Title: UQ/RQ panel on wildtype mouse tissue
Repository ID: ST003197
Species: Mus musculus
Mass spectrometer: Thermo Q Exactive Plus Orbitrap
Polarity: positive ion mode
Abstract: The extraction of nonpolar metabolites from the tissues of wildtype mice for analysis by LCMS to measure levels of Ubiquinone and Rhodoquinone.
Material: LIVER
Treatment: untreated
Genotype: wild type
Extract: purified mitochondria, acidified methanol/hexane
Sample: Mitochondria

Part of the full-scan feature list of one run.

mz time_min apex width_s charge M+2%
980.724 4.37 1.9e4 3 - -
721.055 4.38 5.3e4 10 - -
867.694 4.38 4.6e4 14 - -
904.635 4.38 4.4e4 4 1 -
742.582 4.38 4.1e4 4 - -
687.568 4.38 4.0e4 3 - -
941.720 4.38 3.4e4 10 - -
631.566 4.38 3.2e4 4 - -
937.734 4.38 3.1e4 8 - -
769.551 4.38 2.9e4 4 - -
606.530 4.38 2.5e4 5 - -
939.736 4.38 2.4e4 10 - -
959.710 4.38 1.9e4 10 - -
640.496 4.39 7.6e4 5 - -
684.543 4.39 7.2e4 10 - -
869.708 4.39 5.0e4 11 1 -
636.564 4.39 4.1e4 7 1 -
659.413 4.39 3.3e4 4 - -
940.747 4.39 3.3e4 12 - -
776.576 4.39 2.9e4 8 - -
926.751 4.39 2.6e4 4 - -
859.689 4.39 2.1e4 4 - -
866.156 4.39 1.9e4 6 - -
917.715 4.40 4.6e4 4 1 -
883.695 4.40 3.8e4 10 - -
608.556 4.40 3.5e4 7 - -
699.560 4.40 3.2e4 6 - -
940.732 4.40 2.6e4 6 - -
893.691 4.41 8.6e4 3 1 -
894.175 4.41 4.8e4 6 1 -
817.603 4.41 2.9e4 15 - -
654.569 4.41 2.8e4 9 - -
927.747 4.41 2.5e4 5 - -
723.620 4.41 2.4e4 7 - -
656.528 4.42 5.5e4 6 - -
694.601 4.42 5.4e4 10 - -
815.637 4.42 4.5e4 6 - -
752.650 4.42 4.3e4 7 - -
811.654 4.42 3.2e4 4 - -
676.524 4.42 3.2e4 6 2 -
